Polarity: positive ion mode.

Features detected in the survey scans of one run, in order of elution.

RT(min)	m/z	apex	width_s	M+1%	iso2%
14.61	183.963	1.2e1	4	-	-
14.62	562.525	2.4e1	5	-	-
14.62	553.548	1.0e1	6	-	-
14.62	817.474	8.1e0	5	-	-
14.63	541.185	3.5e1	7	-	-
14.63	256.264	3.2e1	4	-	-
14.63	270.094	3.1e1	5	-	-
14.63	522.495	2.4e1	8	-	-
14.63	560.510	2.3e1	4	-	-
14.63	592.579	2.2e1	3	-	-
14.63	101.008	1.0e1	4	-	-
14.64	468.456	2.8e1	6	-	-
14.64	549.520	1.3e1	5	-	-
14.64	644.629	1.2e1	6	-	-
14.64	611.630	1.2e1	6	-	-
14.65	590.555	2.8e1	5	-	-
14.65	510.497	2.2e1	3	-	-
14.65	600.533	1.6e1	3	-	-
14.65	449.234	1.5e1	5	-	-
14.65	312.252	1.1e1	4	-	-
14.65	271.093	1.3e1	3	-	-
14.65	488.410	1.0e1	3	-	-
14.65	154.961	9.1e0	6	-	-
14.66	494.468	3.3e1	7	-	-
14.66	576.534	2.9e1	6	-	-
14.66	157.081	2.3e1	5	-	-
14.66	596.609	1.8e1	5	-	-
14.66	516.441	1.5e1	3	-	-
14.66	687.104	1.0e1	4	-	-
14.66	670.604	9.1e0	3	-	-
14.66	589.386	9.1e0	4	-	-
14.67	637.299	5.3e1	4	-	-
14.67	223.988	3.3e1	4	-	-
14.67	512.516	1.5e1	4	-	-
14.67	511.506	1.1e1	8	-	-
14.67	649.654	1.0e1	5	-	-
14.68	538.532	3.6e1	6	-	-
14.68	113.962	1.5e1	8	-	-
14.68	399.294	1.3e1	4	-	-
14.68	453.765	1.0e1	4	-	-
14.69	634.598	2.9e1	3	-	-
14.69	602.553	2.1e1	6	-	-
14.69	241.880	2.0e1	3	-	-
14.69	593.582	1.8e1	7	-	-
14.69	542.185	1.4e1	8	-	-
14.69	600.554	1.3e1	6	-	-
14.70	637.288	5.0e1	3	-	-
14.70	492.447	3.2e1	5	-	-
14.70	620.599	2.9e1	11	-	-
14.70	574.533	2.2e1	6	-	-
14.70	454.428	2.1e1	10	-	-
14.70	527.239	2.0e1	4	-	-
14.70	495.453	1.3e1	6	-	-
14.70	692.667	1.1e1	5	-	-
14.70	500.512	1.1e1	6	-	-
14.71	496.486	2.4e1	5	-	-
14.71	478.432	2.1e1	13	-	-
14.71	674.651	1.9e1	5	-	-
14.71	495.463	1.5e1	5	-	-
14.71	506.251	2.9e1	3	-	-
14.71	616.582	2.2e1	7	-	-
14.71	100.010	1.6e1	8	-	-
14.71	314.264	1.6e1	5	-	-
14.72	484.467	2.4e1	6	-	-
14.72	632.600	2.0e1	7	-	-
14.72	270.089	1.9e1	5	-	-
14.72	619.603	1.4e1	7	-	-
14.72	555.553	1.3e1	9	-	-
14.72	657.592	9.1e0	4	-	-
14.73	507.265	5.7e1	6	-	-
14.73	490.439	1.6e1	7	-	-
14.73	146.982	1.2e1	9	-	-
14.74	546.497	4.1e1	3	-	-
14.74	608.604	3.0e1	12	-	-
14.74	270.098	1.6e1	4	-	-
14.74	539.534	1.1e1	5	-	-
14.75	522.497	3.6e1	5	-	-
14.75	506.466	3.6e1	7	-	-
14.75	618.580	3.0e1	6	-	-
14.75	646.609	2.4e1	5	-	-
14.75	595.602	1.9e1	4	-	-
14.75	778.528	1.5e1	5	-	-
14.75	117.960	9.1e0	7	-	-
14.76	578.556	2.9e1	6	-	-
14.76	530.457	2.3e1	7	-	-
14.76	660.633	2.2e1	4	-	-
14.76	100.008	1.9e1	5	-	-
14.76	490.426	1.7e1	3	-	-
14.76	700.666	1.0e1	6	-	-
14.76	540.194	8.1e0	4	-	-
14.77	470.458	2.0e1	6	-	-
14.77	572.498	1.9e1	5	-	-
14.77	413.279	1.6e1	5	-	-
14.77	666.664	1.4e1	3	-	-
14.78	524.503	3.5e1	5	-	-
14.78	186.978	3.2e1	6	-	-
14.78	606.583	3.0e1	10	-	-
14.78	157.083	2.8e1	5	-	-
14.78	731.443	2.1e1	7	-	-
14.78	521.488	2.1e1	4	-	-
14.78	565.544	1.7e1	5	-	-
14.78	652.667	1.5e1	3	-	-
14.78	626.542	9.2e0	4	-	-
14.79	636.625	2.8e1	5	-	-
14.79	554.561	2.8e1	5	-	-
14.79	662.651	2.1e1	8	45	-
14.79	602.540	1.9e1	4	-	-
14.79	483.463	1.7e1	7	-	-
14.79	456.457	1.5e1	6	-	-
14.79	354.931	1.0e1	4	-	-
14.80	313.267	5.4e1	5	-	-
14.80	590.560	3.3e1	7	-	-
14.80	113.965	1.1e1	6	-	-
14.80	137.966	1.1e1	6	-	-
14.80	519.463	1.1e1	7	-	-
14.81	140.989	4.6e1	6	-	-
14.81	610.621	2.4e1	5	-	-
14.81	507.459	2.1e1	4	-	-
14.81	561.522	1.4e1	7	-	-
14.82	223.984	4.5e1	7	-	-
14.82	510.495	4.1e1	6	-	-
14.82	521.475	2.4e1	3	-	-
14.82	630.587	2.0e1	4	-	-
14.82	497.477	1.9e1	5	-	-
14.82	575.522	1.7e1	9	-	-
14.82	470.467	1.5e1	5	-	-
14.82	114.066	7.2e0	5	-	-
14.82	507.258	5.9e1	7	-	-
14.82	157.079	3.4e1	8	-	-
14.82	142.983	1.9e1	6	-	-
14.82	603.574	1.7e1	4	-	-
14.83	621.596	1.6e1	3	-	-
14.84	520.473	4.8e1	14	-	-
14.84	676.669	2.7e1	4	-	-
14.84	553.551	1.9e1	5	-	-
14.84	539.531	1.7e1	4	-	-
14.84	665.671	1.1e1	5	-	-
14.85	243.882	6.3e1	13	-	-
14.85	618.588	3.5e1	5	-	-
14.85	476.425	1.2e1	4	-	-
14.85	125.966	1.1e1	6	-	-
14.85	556.444	8.1e0	6	-	-
14.86	594.582	3.7e1	14	-	-
14.86	186.975	3.3e1	4	-	-
14.86	447.242	2.3e1	5	-	-
14.86	525.519	1.5e1	6	-	-
14.86	686.650	1.3e1	5	-	-
14.86	452.415	1.2e1	4	-	-
14.86	519.463	1.1e1	7	-	-
14.86	637.302	7.1e0	6	-	-
14.87	622.623	3.3e1	11	-	-
14.87	588.547	3.0e1	4	-	-
14.87	582.577	2.3e1	6	-	-
14.87	241.880	2.1e1	5	-	-
14.87	313.902	1.5e1	5	-	-
14.87	101.006	1.4e1	10	-	-
14.87	580.564	3.8e1	4	-	-
14.87	498.497	2.8e1	4	-	-
14.87	516.441	2.0e1	6	-	-
14.88	534.487	5.1e1	4	-	-
14.88	560.506	4.6e1	5	-	-
14.88	550.516	4.3e1	4	-	-
14.88	610.607	2.9e1	5	-	-
14.88	507.464	2.0e1	4	-	-
14.88	113.959	1.5e1	3	-	-
14.88	559.487	1.1e1	4	-	-
14.89	564.542	4.0e1	6	-	-
14.89	562.526	3.8e1	15	-	-
14.89	632.595	3.0e1	11	-	-
14.89	453.784	2.6e1	5	-	-
14.89	533.492	2.2e1	5	-	-
14.89	573.511	1.6e1	5	-	-
14.89	508.268	1.6e1	3	-	-
14.89	100.958	1.0e1	3	-	-
14.89	450.417	8.1e0	5	-	-
14.91	638.665	2.1e1	5	-	-
14.91	442.437	1.5e1	3	-	-
14.92	646.608	2.7e1	2	-	-
14.92	607.589	2.3e1	9	-	-
14.92	537.511	1.8e1	7	-	-
14.93	558.502	3.0e1	11	-	-
14.93	492.457	2.9e1	4	-	-
14.93	593.579	2.0e1	6	-	-
14.93	623.617	2.0e1	11	-	-
14.93	575.514	1.5e1	3	-	-
14.93	553.548	1.5e1	3	-	-
14.93	584.585	1.3e1	4	-	-
14.93	158.960	1.3e1	10	-	-
14.93	468.446	3.8e1	19	-	-
14.93	628.575	2.6e1	3	-	-
14.93	586.542	2.1e1	6	-	-
14.93	504.434	1.9e1	4	-	-
14.93	635.630	1.9e1	8	-	-
14.93	456.453	1.6e1	6	-	-
14.93	633.607	1.5e1	8	-	-
14.93	143.064	1.5e1	13	-	-
14.93	137.960	1.2e1	5	-	-
14.93	694.720	9.6e0	5	-	-
14.93	428.425	9.1e0	4	-	-
14.93	701.652	7.4e0	4	-	-
